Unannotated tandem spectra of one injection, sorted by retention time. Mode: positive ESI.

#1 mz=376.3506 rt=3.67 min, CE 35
63.0421 29.22
71.0853 100.00
85.1009 57.76
107.1199 28.61
114.1138 31.84
197.1160 36.55
201.0850 38.16
258.9454 39.58
309.9216 27.83

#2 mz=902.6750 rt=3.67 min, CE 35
133.0855 51.07
211.0896 17.50
249.9194 18.26
310.7635 18.98
483.5699 21.25
491.4265 19.69
502.7127 18.91
530.3400 23.17
813.0645 20.68
902.6742 100.00

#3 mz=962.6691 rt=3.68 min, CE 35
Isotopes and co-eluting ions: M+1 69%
133.0856 100.00
256.7852 51.86
261.9859 55.91
357.3373 57.81
400.7746 51.12
405.1664 54.59
416.0354 53.17
472.2415 59.03
506.0939 55.27
947.6798 81.20

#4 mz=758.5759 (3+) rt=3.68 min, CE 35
173.4545 30.49
173.4641 100.00
283.2635 14.59
518.2943 10.61
569.7604 10.34
589.7894 10.91
758.5737 49.34
908.9149 12.82
965.5477 10.85
1427.7654 13.40

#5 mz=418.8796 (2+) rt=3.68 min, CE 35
89.0595 8.12
90.9763 6.26
149.0228 47.05
173.4544 29.57
173.4638 100.00
220.9342 9.61
282.9043 15.17
350.8919 38.53
353.7139 6.51
480.7771 7.59

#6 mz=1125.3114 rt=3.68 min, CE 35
133.0854 100.00
237.2613 71.85
265.2809 68.99
337.1574 63.51
373.0327 65.37
397.2865 69.63
450.9525 80.24
514.7222 74.30
1107.8019 86.72
1119.4669 70.53

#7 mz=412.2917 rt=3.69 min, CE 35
87.0438 100.00
91.9741 79.20
94.9691 69.24
105.8511 79.93
111.0904 77.29
125.8710 76.42
127.9289 76.61
327.8419 88.33

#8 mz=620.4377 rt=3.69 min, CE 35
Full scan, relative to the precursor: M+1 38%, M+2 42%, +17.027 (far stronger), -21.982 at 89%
89.0594 32.18
133.0855 24.35
233.1903 11.87
277.2153 19.24
334.7545 9.42
422.0876 9.72
448.5035 10.73
491.2819 9.46
603.4099 26.98
620.4415 100.00

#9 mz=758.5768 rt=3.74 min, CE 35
93.9187 48.27
104.8898 48.36
113.0491 60.21
283.2630 100.00
747.6733 89.21

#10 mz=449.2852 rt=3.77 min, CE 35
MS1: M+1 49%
70.0649 20.52
90.9763 31.27
164.8680 9.31
209.2014 7.54
247.8592 7.53
269.0070 6.56
325.1289 8.03
334.3096 12.45
381.2978 60.64
449.2871 100.00

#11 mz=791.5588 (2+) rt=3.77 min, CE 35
173.4585 31.52
173.4679 4.13
464.3323 2.27
793.3029 2.50
793.5459 100.00
1031.2629 2.05
1048.6411 2.46
1166.8427 2.06

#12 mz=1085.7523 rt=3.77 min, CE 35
158.9835 2.21
244.3065 2.69
263.9911 2.41
292.8629 3.33
333.0838 2.92
340.3347 3.16
366.7882 2.99
384.6511 3.05
475.9853 2.86
1085.7515 100.00

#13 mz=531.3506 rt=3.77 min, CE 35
152.9353 4.42
156.0502 4.82
167.9144 4.35
314.2723 4.99
363.1634 7.28
531.3489 100.00

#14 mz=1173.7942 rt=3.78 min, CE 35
128.0965 2.02
157.8243 2.17
280.3229 2.48
296.1073 2.45
308.3459 2.44
402.4563 2.46
1011.0012 2.99
1111.0081 2.73
1165.7512 2.67
1173.8027 100.00

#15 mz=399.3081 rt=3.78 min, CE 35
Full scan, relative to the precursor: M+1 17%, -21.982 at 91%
74.9016 0.70
104.1056 0.67
120.1226 0.75
171.0327 0.78
267.8416 0.85
296.2927 0.96
296.3297 0.81
300.8526 0.81
318.8466 0.84
399.3076 100.00

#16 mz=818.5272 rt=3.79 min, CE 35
89.0593 2.08
90.9464 1.55
90.9490 2.19
184.0727 1.80
420.3276 1.50
449.2646 1.51
449.8056 1.86
569.2738 1.57
756.3848 1.60
818.5248 100.00

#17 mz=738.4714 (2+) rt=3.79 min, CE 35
173.4587 11.11
353.5500 0.85
498.2943 0.83
637.3806 1.17
738.4665 100.00
1174.5626 0.97
1437.9420 9.94
1438.9462 3.82
1453.9380 14.59
1454.9376 3.76

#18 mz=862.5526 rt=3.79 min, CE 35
95.8967 1.21
133.0856 1.78
155.0755 1.70
169.1854 1.49
171.9197 1.60
309.7339 1.90
396.9219 1.93
596.6663 2.18
862.5502 100.00

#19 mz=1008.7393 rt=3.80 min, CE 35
112.9277 67.09
190.1490 73.54
220.2420 67.77
312.6951 89.16
450.4668 90.82
503.5709 85.60
523.5228 84.72
596.2582 100.00
814.5145 91.50
994.5308 88.67

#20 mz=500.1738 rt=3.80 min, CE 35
117.0905 100.00
175.1326 69.13
380.7116 39.92
441.1246 88.23
464.4780 40.36
482.3112 99.76

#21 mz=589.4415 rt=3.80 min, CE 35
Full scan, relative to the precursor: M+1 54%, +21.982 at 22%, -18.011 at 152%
83.0183 2.24
195.0990 3.08
251.7580 1.63
335.2191 9.63
358.7722 2.05
407.1894 2.00
435.2237 2.06
498.5370 1.80
531.3854 3.59
589.4377 100.00

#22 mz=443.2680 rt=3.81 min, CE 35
179.9341 7.45
213.0661 8.63
275.1093 10.61
323.2244 18.99
341.2352 46.40
377.3228 12.02
405.3522 100.00
429.7923 7.91
431.3857 9.05

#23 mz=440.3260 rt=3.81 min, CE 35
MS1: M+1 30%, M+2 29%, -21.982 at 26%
376.3189 13.78
404.3497 100.00
440.3262 7.43

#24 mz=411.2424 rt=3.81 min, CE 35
70.0650 48.78
143.0128 38.55
196.7900 37.82
257.2944 44.56
312.8537 41.14
329.1763 100.00
358.8680 41.09
368.8419 82.13
386.8535 71.24
400.4347 38.38

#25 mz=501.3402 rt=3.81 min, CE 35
111.9236 2.35
117.9538 2.44
269.8314 2.53
329.7094 2.49
443.3318 4.19
501.3404 100.00

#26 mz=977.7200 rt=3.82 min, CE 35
99.0817 2.20
109.9520 2.22
164.8347 3.87
350.3092 3.92
353.2289 4.75
629.9593 4.28
647.4857 7.73
671.0670 4.39
721.4811 8.17
977.7236 100.00

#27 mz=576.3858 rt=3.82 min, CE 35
89.0597 34.72
103.9582 30.78
121.0647 50.62
133.0859 63.06
165.0909 57.24
277.2162 70.67
357.2709 29.37
447.2596 39.09
473.7993 57.64
559.3831 100.00

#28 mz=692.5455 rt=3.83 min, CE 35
89.0594 65.02
133.0854 27.65
184.0728 100.00
339.2892 40.63
396.8124 26.34
613.2321 28.62

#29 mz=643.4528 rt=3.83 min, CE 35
81.9486 39.64
89.0594 81.71
101.9711 42.57
133.0853 100.00
146.0844 45.26
182.1215 45.49
211.8294 44.25
226.8700 41.06
569.8740 54.54

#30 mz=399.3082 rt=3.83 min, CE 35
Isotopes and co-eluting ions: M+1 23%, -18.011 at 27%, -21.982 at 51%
94.8913 1.06
106.1211 0.81
111.0438 0.84
285.0664 0.82
296.2942 2.71
318.8449 2.85
331.2699 0.86
344.2203 0.96
352.7249 0.97
399.3077 100.00

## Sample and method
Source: Homo sapiens
Acquired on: Obitrap ID-X Tribrid
Material: tibial bone
Clinical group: deceased body donor
Time: 2-10 days (fresh, pre-placement)
Decomposition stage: Fresh
Method: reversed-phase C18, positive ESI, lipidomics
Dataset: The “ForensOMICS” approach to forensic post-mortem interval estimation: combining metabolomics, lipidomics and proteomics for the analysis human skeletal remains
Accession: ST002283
